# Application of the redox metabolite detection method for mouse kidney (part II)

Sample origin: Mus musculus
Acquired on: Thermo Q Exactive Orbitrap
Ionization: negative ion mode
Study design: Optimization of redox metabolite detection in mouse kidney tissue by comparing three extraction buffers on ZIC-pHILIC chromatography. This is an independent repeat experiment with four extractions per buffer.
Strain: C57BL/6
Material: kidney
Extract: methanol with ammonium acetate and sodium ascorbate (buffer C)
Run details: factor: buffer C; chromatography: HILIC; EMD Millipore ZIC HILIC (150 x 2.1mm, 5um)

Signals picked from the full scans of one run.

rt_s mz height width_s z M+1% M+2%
587 279.030 1.4e5 4 - - -
587 351.094 1.3e5 6 - - -
587 215.046 1.2e5 15 - - -
587 313.974 1.2e5 6 - - -
587 224.024 1.2e5 6 - - -
587 324.058 7.7e4 9 - - -
587 566.151 7.3e4 6 - - -
587 234.026 6.4e4 9 - - -
588 369.068 2.7e5 10 - - -
588 612.173 1.0e5 4 - - -
588 290.034 6.2e4 7 - - -
588 397.115 5.7e5 9 1 10 -
588 116.047 5.3e5 16 - - -
588 161.046 4.3e5 16 - - -
588 380.048 3.2e5 21 - - -
588 80.965 1.9e5 80 - - -
588 283.105 1.1e5 12 - - -
588 202.036 9.9e4 9 - - -
588 278.052 8.9e4 6 - - -
588 318.023 8.3e4 13 - - -
588 347.087 8.1e4 7 - - -
588 193.072 7.0e4 6 - - -
588 189.004 6.7e4 13 - - -
588 152.996 6.1e4 13 - - -
590 337.042 5.1e5 41 1 18 -
590 580.048 8.7e4 14 1 10 -
590 114.020 2.5e5 18 - - -
590 183.062 1.8e5 12 - - -
590 156.030 1.3e5 16 - - -
590 138.020 1.3e5 20 - - -
590 318.060 1.2e5 9 - - -
590 269.089 1.2e5 10 - - -
590 133.027 9.3e4 13 - - -
590 107.934 8.2e4 10 - - -
590 340.042 7.0e4 4 - - -
590 118.015 6.9e4 6 - - -
590 388.066 6.8e4 9 - - -
590 237.034 6.7e4 4 - - -
591 160.062 4.3e5 15 - - -
591 88.040 4.3e5 16 - - -
591 167.035 2.0e5 10 - - -
591 168.043 1.6e5 10 - - -
591 397.131 1.6e5 16 - - -
591 154.028 1.6e5 13 - - -
591 498.043 1.3e5 9 1 5 -
591 248.518 1.1e5 9 - - -
591 223.028 8.1e4 9 - - -
591 569.130 8.0e4 9 - - -
591 274.057 7.5e4 4 - - -
591 299.113 7.1e4 12 - - -
593 134.047 6.4e5 19 - - -
593 154.012 6.3e5 13 - - -
593 386.063 6.1e5 10 1 11 -
593 205.961 5.1e5 15 - - -
593 122.985 4.8e5 13 - - -
593 152.012 3.5e5 13 - - -
593 137.041 3.1e5 15 - - -
593 315.096 2.4e5 10 1 18 -
593 287.050 2.2e5 9 - - -
593 95.962 1.5e5 12 - - -
593 171.066 1.3e5 31 - - -
593 337.079 1.3e5 6 - - -
593 346.040 1.3e5 12 - - -
593 185.155 9.6e4 7 - - -
593 280.036 8.2e4 10 - - -
593 345.024 6.9e4 12 - - -
594 304.044 4.6e5 9 - - -
594 355.052 1.4e5 33 1 20 -
594 320.988 8.3e4 10 - - -
594 300.049 4.2e5 23 - - -
594 354.073 3.7e5 9 1 16 -
594 281.249 3.4e5 26 1 23 -
594 279.233 2.8e5 4 - - -
594 174.089 2.8e5 15 - - -
594 191.010 2.4e5 18 - - -
594 326.026 2.3e5 6 - - -
594 207.956 2.0e5 15 - - -
594 131.083 1.9e5 13 - - -
594 257.126 1.6e5 9 - - -
594 343.092 1.3e5 14 - - -
594 392.097 1.1e5 9 - - -
594 284.039 1.1e5 11 - - -
594 365.002 1.1e5 7 - - -
594 497.225 7.8e4 7 - - -
594 251.078 7.7e4 9 - - -
596 121.030 5.8e5 148 - - -
596 290.100 5.1e5 12 - - -
596 250.093 1.7e5 12 - - -
596 326.111 9.5e4 13 - - -
596 98.025 9.3e4 17 - - -
596 248.984 9.0e4 15 - - -
596 250.145 7.9e4 12 - - -
596 226.049 7.5e4 12 - - -
597 366.041 6.1e4 7 - - -
597 192.988 4.0e5 13 - - -
597 374.086 2.3e5 12 - - -
597 216.135 1.5e5 14 - - -
597 393.049 1.4e5 5 - - -
597 546.099 1.4e5 7 - - -
597 241.217 1.2e5 16 - - -
597 323.015 1.1e5 9 - - -
597 526.086 1.0e5 7 - - -
597 248.078 8.8e4 8 - - -
597 296.021 7.9e4 4 - - -
597 103.040 7.7e4 18 - - -
597 566.114 7.3e4 17 - - -
597 271.932 6.8e4 6 - - -
597 445.052 6.4e4 8 - - -
598 385.016 2.2e5 13 1 5 -
599 401.028 2.4e5 10 1 18 42
599 116.983 1.5e5 26 - - -
599 290.968 1.5e5 9 - - -
599 194.906 1.3e5 12 - - -
599 341.026 9.4e4 12 - - -
599 557.031 9.2e4 4 - - -
599 177.004 8.1e4 9 - - -
599 110.025 7.2e4 6 - - -
599 169.087 7.0e4 20 - - -
599 312.937 6.6e4 16 - - -
599 480.184 6.2e4 9 - - -
600 421.039 3.2e5 11 - - -
600 218.031 6.3e5 66 - - -
600 439.050 1.9e5 7 1 26 -
600 112.987 1.9e5 8 - - -
600 465.970 1.7e5 9 1 24 -
600 447.959 1.7e5 10 1 9 -
600 371.020 1.4e5 10 - - -
600 117.929 1.4e5 17 - - -
600 291.083 1.4e5 10 - - -
600 495.101 1.3e5 7 - - -
600 447.991 1.2e5 7 - - -
600 598.037 1.2e5 8 - - -
600 176.056 1.1e5 13 - - -
600 144.030 9.9e4 20 - - -
600 404.990 8.9e4 9 - - -
600 241.145 8.5e4 7 - - -
600 334.126 8.2e4 9 - - -
600 291.103 8.0e4 8 - - -
600 273.942 7.9e4 17 - - -
600 224.083 7.5e4 5 - - -
600 136.033 7.5e4 9 - - -
600 584.124 7.2e4 9 - - -
600 620.021 7.2e4 9 - - -
600 118.999 7.0e4 9 - - -
600 599.023 6.6e4 10 - - -
600 402.987 6.5e4 8 - - -
600 260.023 6.2e4 15 - - -
602 270.932 4.3e5 10 - - -
602 211.001 4.2e5 15 - - -
602 466.003 2.7e5 11 1 28 -
602 495.042 2.5e5 7 - - -
602 162.041 2.0e5 34 - - -
602 337.056 1.5e5 12 - - -
602 246.977 1.4e5 5 - - -
602 448.005 1.1e5 15 - - -
602 229.944 9.5e4 7 - - -
602 114.934 9.2e4 9 - - -
602 341.109 8.9e4 20 - - -
602 246.955 8.3e4 8 - - -
602 149.097 7.6e4 9 - - -
602 250.987 7.1e4 6 - - -
604 308.956 2.7e5 6 1 4 -
605 247.049 2.6e5 13 - - -
605 105.936 1.7e5 65 - - -
605 236.078 1.1e5 14 - - -
605 230.022 1.0e5 11 - - -
605 297.041 1.0e5 16 - - -
605 422.955 9.7e4 6 - - -
605 461.025 9.6e4 16 - - -
605 313.045 9.2e4 12 - - -
605 220.029 8.5e4 9 - - -
605 483.076 7.3e4 6 - - -
605 640.034 6.8e4 12 - - -
605 439.075 6.2e4 6 - - -
607 533.066 4.6e5 11 1 22 9
607 191.011 4.5e5 14 - - -
607 280.023 2.1e5 9 - - -
607 142.999 2.0e5 29 - - -
607 171.103 1.9e5 69 - - -
607 466.132 1.7e5 11 - - -
607 274.041 1.3e5 11 - - -
607 345.011 1.2e5 12 - - -
607 505.031 1.2e5 18 - - -
607 619.040 1.1e5 15 - - -
607 210.029 1.0e5 15 - - -
607 251.017 9.5e4 23 - - -
607 143.035 7.5e4 26 - - -
607 426.008 7.3e4 16 - - -
607 317.049 7.1e4 6 - - -
607 386.055 7.0e4 6 - - -
607 344.032 6.8e4 6 - - -
607 537.038 6.7e4 13 - - -
607 282.030 6.5e4 6 - - -
609 428.027 6.2e5 14 1 12 -
609 365.054 4.8e5 4 - - -
609 375.038 4.8e5 4 - - -
609 185.057 4.7e5 11 - - -
609 130.999 4.6e5 27 - - -
609 319.079 4.6e5 6 - - -
609 254.034 3.7e5 6 - - -
609 335.043 3.6e5 6 - - -
609 393.049 3.4e5 5 - - -
609 213.002 2.9e5 29 - - -
609 148.531 2.8e5 11 - - -
609 172.958 2.7e5 40 - - -
609 344.076 2.6e5 5 - - -
609 662.104 2.5e5 5 - - -
609 208.046 2.5e5 26 - - -
609 628.059 2.2e5 11 - - -
609 362.042 2.0e5 5 - - -
609 302.052 1.9e5 11 - - -
609 248.078 1.8e5 6 - - -
609 338.073 1.7e5 7 - - -
609 374.086 1.7e5 4 - - -
609 100.012 1.7e5 22 - - -
609 347.060 1.6e5 5 - - -
609 364.054 1.6e5 6 - - -
609 353.076 1.6e5 13 - - -
609 268.086 1.5e5 10 - - -
609 364.070 1.3e5 5 - - -
609 256.095 1.3e5 6 - - -
609 158.127 1.3e5 41 - - -
609 337.089 1.2e5 6 - - -
609 366.069 1.2e5 9 - - -
609 388.066 1.1e5 6 - - -
609 339.058 1.1e5 4 - - -
609 338.045 1.1e5 6 - - -
609 540.054 1.1e5 6 - - -
609 247.094 1.1e5 7 - - -
609 374.043 1.0e5 9 - - -
609 307.080 9.6e4 6 - - -
609 345.023 9.3e4 9 - - -
609 382.081 9.2e4 6 - - -
609 601.072 9.1e4 6 - - -
609 383.067 9.1e4 4 - - -
609 305.052 8.9e4 6 - - -
609 538.084 8.7e4 6 - - -
609 168.955 8.4e4 19 - - -
609 257.125 8.1e4 4 - - -
609 509.083 7.8e4 6 - - -
609 235.122 7.4e4 6 - - -
609 277.057 7.3e4 6 - - -
609 556.097 6.9e4 4 - - -
609 226.950 6.5e4 9 - - -
609 280.207 6.5e4 6 - - -
609 321.047 6.4e4 6 - - -
609 223.029 6.4e4 6 - - -
609 492.079 6.4e4 9 - - -
609 312.937 6.3e4 4 - - -
609 558.084 6.2e4 6 - - -
609 448.994 6.2e4 6 - - -
611 168.991 6.1e5 17 - - -
611 76.970 5.2e5 309 - - -
611 379.029 5.1e5 14 - - -
611 425.004 4.6e5 20 - - -
611 191.012 3.7e5 24 - - -
611 443.014 3.6e5 17 1 18 -
611 385.052 3.2e5 22 - - -
611 191.027 2.2e5 31 - - -
611 129.014 2.1e5 17 - - -
611 147.035 1.6e5 30 - - -
611 127.004 1.4e5 41 - - -
611 299.039 1.3e5 12 - - -
611 502.980 1.1e5 15 - - -
611 520.991 1.1e5 16 1 32 -
611 107.934 9.3e4 41 - - -
611 231.012 7.4e4 6 - - -
611 263.017 7.1e4 20 - - -
611 531.050 7.1e4 9 - - -
611 637.051 6.2e4 19 - - -
612 679.131 1.8e5 11 1 31 -
612 271.105 1.8e5 13 - - -
612 417.053 1.6e5 16 - - -
612 613.143 1.4e5 13 1 15 -
613 191.029 3.9e5 31 - - -
613 361.039 3.0e5 22 - - -
613 112.012 2.9e5 29 - - -
613 281.028 2.4e5 17 1 26 -
613 377.014 2.2e5 9 - - -
613 697.141 1.5e5 10 1 26 -
613 129.024 1.4e5 25 - - -
613 112.988 1.3e5 35 - - -
613 358.994 9.2e4 23 - - -
613 301.018 9.1e4 18 - - -
613 189.052 8.5e4 17 - - -
613 320.110 7.0e4 11 - - -
613 250.987 6.8e4 6 - - -
613 252.994 6.2e4 17 - - -
614 441.051 3.1e5 21 - - -
614 380.033 6.2e4 13 - - -
615 405.029 5.1e5 24 - - -
615 294.994 3.5e5 27 - - -
615 131.024 2.6e5 30 - - -
615 129.024 2.3e5 25 - - -
615 147.025 2.1e5 11 - - -
615 313.004 2.0e5 20 - - -
615 171.041 1.2e5 19 - - -
615 440.998 1.0e5 13 - - -
615 366.990 9.8e4 11 - - -
615 293.013 9.4e4 25 - - -
615 261.029 9.0e4 16 - - -
615 293.997 8.8e4 28 - - -
615 306.969 8.5e4 19 - - -
615 118.041 8.3e4 33 - - -
615 231.000 8.1e4 15 - - -
615 254.053 7.6e4 12 - - -
615 330.575 7.6e4 11 - - -
615 241.145 7.5e4 6 - - -
615 194.027 6.9e4 9 - - -
617 343.029 3.6e5 22 - - -
617 406.032 2.5e5 14 - - -
618 90.971 4.1e5 98 - - -
618 399.042 3.6e5 14 1 13 -
618 243.028 2.2e5 12 - - -
618 280.104 1.9e5 12 - - -
618 129.015 1.7e5 15 - - -
618 258.038 1.7e5 12 - - -
618 351.098 1.6e5 11 - - -
618 487.021 1.5e5 24 - - -
618 304.989 1.2e5 12 - - -
618 306.940 1.1e5 9 - - -
618 94.993 1.0e5 34 - - -
618 242.078 9.0e4 11 - - -
618 135.945 8.0e4 33 - - -
618 365.011 6.9e4 15 - - -
618 310.072 6.7e4 6 - - -
620 228.997 2.1e5 16 - - -
620 421.024 1.7e5 14 - - -
620 329.964 9.6e4 15 - - -
620 118.999 9.1e4 30 - - -
620 250.145 7.4e4 33 - - -
621 415.037 8.1e4 12 - - -
622 539.067 4.8e5 10 1 23 6
622 561.051 2.2e5 9 1 11 -
622 557.080 2.1e5 11 1 19 -
622 167.997 2.1e5 15 - - -
622 233.078 1.8e5 16 - - -
622 192.973 1.3e5 13 - - -
622 98.025 1.2e5 33 - - -
622 555.063 1.2e5 6 - - -
622 250.947 1.2e5 8 - - -
622 293.045 1.1e5 28 - - -
622 372.971 1.1e5 7 - - -
622 335.074 1.1e5 12 - - -
622 246.073 1.1e5 10 - - -
622 260.089 1.0e5 24 - - -
622 156.943 9.6e4 11 - - -
622 259.130 7.9e4 12 - - -
622 369.057 6.9e4 10 - - -
622 151.001 6.2e4 9 - - -
623 390.982 1.5e5 17 1 7 -
623 331.960 6.9e4 12 - - -
623 382.551 6.1e4 11 - - -
624 268.050 4.9e5 17 - - -
624 369.022 3.4e5 10 1 14 -
624 231.028 3.2e5 12 - - -
624 236.024 1.6e5 15 - - -
624 260.999 1.3e5 9 - - -
624 120.012 1.2e5 15 - - -
624 267.074 1.1e5 14 - - -
624 695.091 1.1e5 9 1 23 -
624 263.089 6.4e4 13 - - -
624 577.044 6.3e4 9 - - -
625 266.088 4.0e5 14 1 14 -
625 281.126 8.8e4 13 - - -
626 380.048 1.6e5 8 - - -
626 239.034 1.5e5 15 - - -
626 319.115 1.3e5 13 - - -
626 287.136 1.1e5 14 - - -
626 205.160 1.1e5 51 - - -
626 122.968 9.2e4 15 - - -
626 171.066 8.8e4 30 - - -
626 381.092 8.5e4 12 - - -
626 321.047 7.8e4 11 - - -
626 398.058 7.7e4 15 - - -
626 347.121 6.8e4 13 - - -
626 227.033 6.6e4 8 - - -
627 488.060 1.5e5 9 1 16 -
627 354.021 8.3e4 6 - - -
628 103.004 2.9e5 22 - - -
628 275.125 1.8e5 11 - - -
628 161.994 1.7e5 15 - - -
628 182.964 1.3e5 52 - - -
628 310.979 9.9e4 7 - - -
628 467.000 7.3e4 6 - - -
628 206.031 7.0e4 22 - - -
628 341.073 6.9e4 24 - - -
628 172.025 6.9e4 13 - - -
628 248.978 6.6e4 7 - - -
628 510.041 6.3e4 4 - - -
630 276.084 2.2e5 11 - - -
630 369.032 1.7e5 11 1 27 -
630 303.013 9.5e4 11 - - -
631 445.017 4.8e5 10 1 12 -
631 282.065 2.9e5 13 1 26 -
631 377.018 2.7e5 12 1 12 -
631 395.028 2.5e5 10 1 19 -
631 330.953 1.9e5 10 - - -
631 400.991 1.5e5 8 - - -
631 366.975 1.4e5 11 - - -
